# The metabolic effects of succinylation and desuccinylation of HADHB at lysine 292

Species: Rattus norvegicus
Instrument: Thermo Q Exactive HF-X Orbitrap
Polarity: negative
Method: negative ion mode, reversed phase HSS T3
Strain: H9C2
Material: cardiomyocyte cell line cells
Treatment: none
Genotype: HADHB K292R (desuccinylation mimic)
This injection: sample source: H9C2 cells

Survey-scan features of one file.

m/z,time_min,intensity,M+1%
127.001,1.90,3.5e5,-
640.905,1.90,3.4e5,-
127.050,1.91,7.3e5,-
618.922,1.91,7.2e5,-
119.038,1.91,6.4e5,-
91.028,1.91,5.0e5,-
198.974,1.91,4.4e5,-
234.158,1.91,3.6e5,-
128.040,1.91,3.4e5,-
88.003,1.92,9.7e5,-
296.951,1.92,6.1e5,-
309.458,1.92,4.8e5,-
195.055,1.92,3.9e5,-
394.073,1.93,3.5e6,14
197.807,1.93,9.6e5,-
314.978,1.93,5.4e5,-
143.020,1.93,5.4e5,-
153.022,1.93,5.2e5,-
139.039,1.93,5.0e5,-
199.018,1.93,3.8e5,-
195.810,1.95,7.8e5,-
271.448,1.95,5.6e5,-
412.085,1.95,4.3e5,-
416.057,1.95,4.2e5,-
201.113,1.95,4.1e5,-
140.034,1.96,5.8e5,-
254.959,1.96,4.9e5,-
166.015,1.96,3.8e5,-
242.176,1.96,3.5e5,-
144.074,1.96,3.5e5,-
111.019,1.97,3.6e6,-
106.040,1.97,3.2e6,-
96.008,1.97,1.8e6,-
95.024,1.97,1.7e6,-
102.019,1.97,1.7e6,-
125.035,1.97,1.7e6,-
86.024,1.97,1.5e6,-
84.008,1.97,1.5e6,-
97.040,1.97,1.4e6,-
113.034,1.97,1.3e6,-
92.024,1.97,1.3e6,-
107.024,1.97,1.3e6,-
137.072,1.97,1.2e6,-
91.029,1.97,1.2e6,-
136.051,1.97,1.2e6,-
100.003,1.97,1.0e6,-
99.019,1.97,1.0e6,-
108.019,1.97,9.6e5,-
82.029,1.97,9.4e5,-
121.038,1.97,8.2e5,-
140.045,1.97,7.4e5,-
126.030,1.97,7.3e5,-
110.035,1.97,7.2e5,-
123.019,1.97,7.1e5,-
148.050,1.97,6.7e5,-
118.040,1.97,6.3e5,-
152.046,1.97,6.0e5,-
134.035,1.97,5.5e5,-
124.051,1.97,5.1e5,-
115.050,1.97,4.3e5,-
97.065,1.97,4.2e5,-
165.031,1.97,3.8e5,-
139.050,1.97,3.8e5,-
495.102,1.98,9.9e5,46
144.102,1.98,9.5e5,-
436.036,1.98,7.1e5,-
352.064,1.98,6.4e5,-
100.039,1.98,3.8e5,-
127.075,1.98,3.7e5,-
167.071,1.98,3.5e5,-
234.976,2.00,7.3e5,-
249.978,2.00,5.6e5,-
272.089,2.00,4.4e5,-
170.045,2.00,4.3e5,-
136.065,2.00,3.9e5,-
233.978,2.00,3.6e5,-
338.063,2.01,4.4e6,10
686.138,2.01,1.4e6,26
297.242,2.01,6.9e5,-
382.109,2.01,5.6e5,-
276.061,2.02,4.0e6,11
300.107,2.02,3.7e6,17
308.958,2.02,2.2e6,-
96.976,2.02,1.5e6,-
437.212,2.02,1.4e6,-
171.027,2.02,1.3e6,-
281.099,2.02,8.0e5,-
458.019,2.02,7.9e5,-
192.023,2.02,6.0e5,-
342.566,2.02,5.8e5,-
459.195,2.02,5.4e5,-
697.071,2.02,4.8e5,-
523.943,2.02,4.6e5,-
116.932,2.02,4.0e5,-
240.082,2.02,3.9e5,-
303.082,2.02,3.9e5,-
146.081,2.03,3.5e6,-
675.090,2.03,1.6e6,34
337.040,2.03,1.3e6,-
318.028,2.03,4.9e5,-
176.092,2.03,3.6e5,-
396.020,2.05,5.4e5,-
201.024,2.05,4.0e5,-
172.098,2.05,3.5e5,-
535.872,2.08,5.7e5,-
149.024,2.10,4.5e5,-
96.952,2.10,4.2e5,-
156.916,2.10,3.5e5,-
183.065,2.10,3.5e5,-
96.976,2.11,1.3e6,-
118.926,2.11,4.1e5,-
199.059,2.11,3.5e5,-
296.951,2.12,4.6e5,-
529.942,2.12,4.4e5,-
181.009,2.12,4.4e5,-
94.989,2.12,4.3e5,-
92.010,2.12,3.6e5,-
356.643,2.13,7.7e5,-
714.296,2.13,7.5e5,-
390.133,2.13,7.0e5,-
282.251,2.13,6.5e5,-
132.048,2.15,1.5e6,-
223.029,2.15,5.6e5,-
283.955,2.15,4.7e5,-
135.049,2.15,3.8e5,-
180.015,2.16,2.3e6,-
524.929,2.16,9.2e5,-
176.038,2.16,8.3e5,-
470.142,2.16,6.9e5,-
282.967,2.16,6.8e5,-
158.938,2.16,5.5e5,-
80.964,2.16,4.5e5,-
156.894,2.16,4.0e5,-
372.119,2.17,7.6e5,-
119.946,2.17,5.9e5,-
163.039,2.17,4.6e5,-
324.030,2.17,4.4e5,-
403.555,2.18,6.4e5,57
155.045,2.18,5.7e5,-
144.065,2.20,1.1e6,-
136.917,2.20,5.4e5,-
184.061,2.20,5.2e5,-
160.892,2.20,4.6e5,-
410.075,2.20,4.3e5,-
179.038,2.21,3.8e6,-
497.175,2.21,1.1e6,-
304.101,2.21,9.9e5,-
383.506,2.21,9.1e5,-
320.127,2.21,8.4e5,-
768.015,2.21,7.9e5,-
448.031,2.21,7.5e5,-
482.960,2.21,7.0e5,-
377.034,2.21,6.5e5,-
289.110,2.21,6.4e5,-
146.090,2.22,3.2e6,-
416.230,2.22,2.3e6,-
230.095,2.22,2.2e6,-
438.208,2.22,1.7e6,-
197.049,2.22,1.6e6,-
386.031,2.22,1.1e6,-
164.123,2.22,1.1e6,-
559.177,2.22,1.1e6,-
455.191,2.22,1.0e6,-
265.065,2.22,8.4e5,-
119.069,2.22,8.1e5,-
327.066,2.22,8.0e5,-
521.217,2.22,7.6e5,-
426.053,2.22,6.8e5,-
282.046,2.22,6.8e5,-
223.101,2.22,6.4e5,-
227.139,2.22,6.4e5,-
739.065,2.22,6.3e5,-
136.039,2.22,4.7e5,-
434.184,2.23,4.9e6,25
224.108,2.23,1.9e6,-
147.097,2.23,1.5e6,-
206.101,2.23,1.1e6,-
240.103,2.23,1.1e6,-
305.085,2.23,9.6e5,-
162.108,2.23,9.3e5,-
179.013,2.23,8.5e5,-
382.075,2.23,7.8e5,-
241.056,2.23,7.5e5,-
243.083,2.23,7.3e5,-
344.045,2.23,7.2e5,-
108.044,2.23,6.5e5,-
492.143,2.23,6.4e5,-
94.029,2.23,6.4e5,-
219.076,2.23,6.0e5,-
686.147,2.23,5.7e5,-
93.034,2.23,4.5e5,-
116.050,2.25,3.7e6,-
239.059,2.25,2.6e6,-
323.041,2.25,2.4e6,-
301.058,2.25,2.3e6,-
142.065,2.25,1.0e6,-
263.038,2.25,8.2e5,-
213.149,2.25,4.5e5,-
240.978,2.25,4.4e5,-
261.040,2.26,2.0e6,-
174.022,2.26,8.7e5,-
409.151,2.26,6.7e5,-
221.024,2.26,6.4e5,-
149.076,2.26,5.1e5,-
156.029,2.26,4.8e5,-
208.063,2.26,4.5e5,-
285.085,2.27,2.2e6,-
424.103,2.27,6.4e5,-
83.035,2.27,3.8e5,-
402.122,2.27,3.8e5,-
99.008,2.30,1.6e6,-
229.154,2.30,1.2e6,-
127.014,2.30,6.5e5,-
430.071,2.30,5.0e5,-
125.096,2.30,3.8e5,-
408.091,2.32,4.1e6,20
429.134,2.32,2.2e6,23
407.153,2.32,1.6e6,-
123.008,2.32,6.5e5,-
125.015,2.32,5.0e5,-
199.060,2.32,4.4e5,-
116.932,2.32,4.1e5,-
234.008,2.33,4.1e6,-
162.055,2.33,3.7e6,-
236.006,2.33,3.2e6,-
397.072,2.33,2.7e6,-
399.069,2.33,1.7e6,-
371.994,2.33,8.1e5,-
259.986,2.33,7.0e5,-
757.936,2.33,6.1e5,-
155.034,2.33,6.1e5,-
227.129,2.33,4.7e5,-
238.003,2.33,4.6e5,-
272.089,2.33,4.3e5,-
189.076,2.33,4.2e5,-
419.052,2.35,4.3e6,25
392.120,2.35,1.7e6,-
174.059,2.35,1.0e6,-
294.020,2.35,9.0e5,-
187.061,2.35,8.8e5,-
535.080,2.35,7.9e5,-
378.466,2.35,7.1e5,-
310.045,2.35,6.6e5,-
138.134,2.35,5.3e5,-
171.093,2.35,5.3e5,-
426.053,2.35,5.2e5,-
196.894,2.35,4.1e5,-
146.024,2.35,3.6e5,-
399.993,2.35,3.4e5,-
145.050,2.36,4.5e6,10
187.000,2.36,4.9e5,-
338.048,2.36,4.6e5,-
187.134,2.36,3.5e5,-
342.566,2.37,1.1e6,-
259.130,2.38,2.1e6,-
503.692,2.38,8.1e5,-
319.097,2.38,7.6e5,-
181.050,2.40,4.7e6,10
382.550,2.40,1.6e6,-
363.572,2.40,1.5e6,-
85.065,2.40,4.6e5,-
155.045,2.40,3.5e5,-
130.956,2.40,3.5e5,-
728.154,2.41,1.7e6,29
217.064,2.41,7.6e5,-
393.123,2.41,3.8e5,-
535.872,2.42,4.6e5,-
460.174,2.42,4.5e5,-
377.033,2.42,3.8e5,-
175.061,2.42,3.6e5,-
899.375,2.43,1.4e6,57
97.973,2.43,3.6e5,-
170.901,2.43,3.4e5,-
219.562,2.45,2.3e6,26
143.034,2.45,1.6e6,-
440.130,2.45,1.1e6,34
296.951,2.45,4.9e5,-
194.988,2.45,4.0e5,-
110.898,2.45,3.8e5,-
289.511,2.45,3.8e5,-
269.211,2.46,1.0e6,-
240.484,2.46,7.4e5,-
271.448,2.46,5.0e5,-
157.050,2.47,1.4e6,-
96.975,2.47,1.1e6,-
529.942,2.47,4.1e5,-
370.580,2.48,6.6e5,-
327.935,2.48,5.7e5,-
169.016,2.48,5.1e5,-
236.931,2.48,4.2e5,-
97.958,2.48,3.9e5,-
100.039,2.48,3.6e5,-
160.061,2.48,3.4e5,-
227.041,2.50,3.0e6,-
190.053,2.50,1.1e6,-
149.009,2.50,1.1e6,-
202.996,2.50,8.7e5,-
168.019,2.50,7.6e5,-
618.922,2.50,5.3e5,-
103.003,2.50,3.7e5,-
143.020,2.50,3.7e5,-
170.832,2.51,6.2e5,-
131.090,2.51,5.0e5,-
89.030,2.51,4.3e5,-
172.830,2.51,3.9e5,-
150.988,2.51,3.6e5,-
195.054,2.51,3.5e5,-
171.012,2.52,1.0e6,-
119.038,2.52,7.8e5,-
215.981,2.52,5.3e5,-
233.978,2.52,4.1e5,-
106.040,2.53,4.9e6,-
109.040,2.53,3.7e6,-
305.067,2.53,8.2e5,-
91.029,2.53,8.2e5,-
124.051,2.53,6.2e5,-
134.035,2.53,5.7e5,-
136.099,2.53,5.5e5,-
108.019,2.53,5.0e5,-
155.045,2.53,4.5e5,-
523.943,2.53,4.4e5,-
130.040,2.53,4.4e5,-
83.024,2.55,4.5e6,-
197.808,2.55,1.2e6,-
405.213,2.55,6.2e5,-
141.029,2.55,4.8e5,-
113.023,2.56,2.8e6,-
127.039,2.56,2.4e6,15
784.146,2.56,1.3e6,49
122.024,2.56,1.0e6,-
178.962,2.56,7.2e5,-
153.868,2.56,4.2e5,-
159.893,2.56,4.2e5,-
181.946,2.56,4.0e5,-
118.926,2.56,3.9e5,-
391.571,2.57,1.1e6,42
82.029,2.57,7.5e5,-
122.035,2.57,6.5e5,-
169.061,2.57,5.0e5,-
119.024,2.57,4.8e5,-
157.061,2.57,4.3e5,-
426.055,2.57,3.9e5,-
158.045,2.57,3.6e5,-
211.058,2.60,1.9e6,-
118.968,2.60,1.6e6,-
124.039,2.60,1.3e6,-
249.014,2.60,8.2e5,-
146.982,2.60,7.1e5,-
391.064,2.60,5.2e5,-
316.421,2.60,4.4e5,-
209.989,2.60,3.8e5,-
167.836,2.60,3.6e5,-
101.060,2.61,2.2e6,-
96.977,2.61,9.4e5,-
187.014,2.61,7.9e5,-
153.022,2.61,6.3e5,-
305.022,2.61,6.2e5,-
111.044,2.61,6.0e5,-
249.978,2.61,5.0e5,-
203.056,2.61,3.8e5,-
156.029,2.61,3.8e5,-
116.971,2.62,4.5e6,-
162.838,2.62,2.9e6,-
240.983,2.62,5.5e5,-
443.019,2.62,3.9e5,-
283.955,2.62,3.9e5,-
255.822,2.62,3.8e5,-
434.131,2.63,2.9e6,-
390.562,2.63,1.6e6,-
223.018,2.63,1.6e6,-
607.294,2.63,1.1e6,32
782.133,2.63,6.2e5,-
154.050,2.63,4.0e5,-
198.975,2.63,3.7e5,-
297.945,2.63,3.6e5,-
296.082,2.66,4.4e6,12
359.077,2.66,4.8e5,-
529.942,2.66,4.6e5,-
386.114,2.66,4.5e5,-
627.920,2.66,3.4e5,-
394.058,2.67,1.4e6,-
273.055,2.67,8.3e5,-
435.133,2.67,4.8e5,-
184.886,2.67,4.3e5,-
577.279,2.68,1.8e6,35
403.555,2.68,1.5e6,-
260.976,2.68,8.1e5,-
203.092,2.68,5.4e5,-
188.092,2.68,4.8e5,-
107.035,2.68,4.2e5,-
316.188,2.70,5.9e5,-
280.981,2.70,4.4e5,-
182.045,2.71,3.5e5,-
384.036,2.72,7.4e5,-
387.055,2.72,4.6e5,-
197.081,2.72,4.1e5,-
535.087,2.72,3.4e5,-
229.214,2.73,1.5e6,-
219.107,2.73,1.3e6,-
138.055,2.73,1.3e6,-
